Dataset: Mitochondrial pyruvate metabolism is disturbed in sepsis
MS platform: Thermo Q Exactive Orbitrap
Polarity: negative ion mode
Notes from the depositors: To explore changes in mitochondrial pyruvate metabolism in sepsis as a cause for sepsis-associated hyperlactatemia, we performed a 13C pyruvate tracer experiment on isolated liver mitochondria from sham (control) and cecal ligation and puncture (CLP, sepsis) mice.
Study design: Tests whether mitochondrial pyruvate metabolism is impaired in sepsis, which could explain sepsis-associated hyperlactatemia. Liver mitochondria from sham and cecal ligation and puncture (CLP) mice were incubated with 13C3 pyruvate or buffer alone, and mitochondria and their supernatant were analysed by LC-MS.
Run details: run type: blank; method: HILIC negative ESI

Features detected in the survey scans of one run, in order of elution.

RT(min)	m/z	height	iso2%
5.62	99.009	1.4e6	-
5.63	116.929	1.6e7	-
5.66	109.030	2.3e7	-
5.69	116.929	1.6e7	-
5.70	151.040	9.3e6	-
5.76	87.045	2.3e7	-
6.03	114.056	7.5e6	-
6.05	123.045	1.4e7	-
6.21	116.929	1.6e7	-
6.21	156.103	1.0e7	-
6.21	151.040	9.4e6	-
6.21	94.981	1.5e6	-
6.37	116.929	1.3e7	-
6.49	109.030	1.7e7	-
6.56	116.929	1.2e7	-
6.61	161.046	2.4e7	-
6.64	151.040	5.8e6	-
6.64	113.024	3.0e6	-
6.65	123.045	8.3e6	-
6.65	115.040	7.9e6	-
6.67	156.013	2.5e6	-
6.71	114.056	7.0e6	-
6.73	116.929	1.1e7	-
6.78	109.030	1.7e7	-
6.85	116.929	1.4e7	-
6.85	123.045	1.3e7	-
6.85	115.040	1.0e7	-
6.85	151.040	7.3e6	-
6.85	101.024	6.3e6	-
6.85	113.024	3.8e6	-
6.91	212.075	2.2e7	-
6.95	109.029	1.6e7	-
7.06	213.078	1.4e6	-
7.07	191.056	7.6e6	-
7.08	109.030	1.6e7	-
7.11	109.030	2.1e7	-
7.11	123.045	1.3e7	-
7.18	116.929	1.8e7	-
7.20	158.119	6.2e6	-
7.26	157.091	1.7e7	-
7.26	156.085	2.1e6	-
7.26	146.046	1.4e6	-
7.26	274.029	1.4e6	-
7.28	87.009	9.3e6	-
7.28	103.040	7.5e6	-
7.28	151.040	6.9e6	-
7.29	217.003	6.1e6	-
7.29	177.968	3.7e6	-
7.29	220.960	3.2e6	-
7.29	264.004	1.7e6	-
7.29	265.002	1.2e6	-
7.30	263.006	3.5e6	-
7.34	109.030	1.9e7	-
7.34	222.955	1.2e6	-
7.35	123.045	1.1e7	-
7.41	116.929	2.3e7	-
7.42	174.955	2.0e6	-
7.43	213.908	2.0e6	-
7.43	370.921	1.2e6	-
7.46	221.958	4.8e6	-
7.46	303.960	1.6e6	-
7.48	109.030	2.0e7	-
7.70	109.030	1.7e7	-
7.70	300.126	2.9e6	-
7.71	115.040	1.8e7	-
7.88	123.045	1.1e7	-
7.91	109.030	2.0e7	-
7.96	207.952	1.2e6	-
8.10	115.921	1.0e7	-
8.11	115.040	2.1e7	-
8.16	115.040	2.1e7	-
8.22	115.040	2.2e7	-
8.22	87.045	2.2e7	-
8.22	87.009	1.6e7	-
8.22	115.921	1.0e7	-
8.24	316.977	4.0e6	-
8.27	201.025	1.7e6	-
8.28	208.950	9.1e6	-
8.28	155.002	7.5e6	-
8.31	115.040	2.3e7	-
8.31	87.045	2.2e7	-
8.31	115.921	1.0e7	-
8.32	87.009	1.7e7	-
8.35	115.921	1.1e7	-
8.38	109.029	1.6e7	-
8.38	410.937	1.2e6	-
8.43	317.975	7.4e6	-
8.43	238.968	5.3e6	-
8.43	221.955	2.1e6	-
8.44	87.009	1.7e7	-
8.44	271.940	7.5e6	-
8.44	318.973	1.5e6	-
8.44	335.077	1.3e6	-
8.44	270.942	1.1e6	-
8.45	115.921	1.1e7	-
8.45	236.976	3.8e6	-
8.49	87.045	2.3e7	-
8.53	109.029	1.4e7	-
8.55	264.965	1.3e6	-
8.56	412.932	1.9e6	-
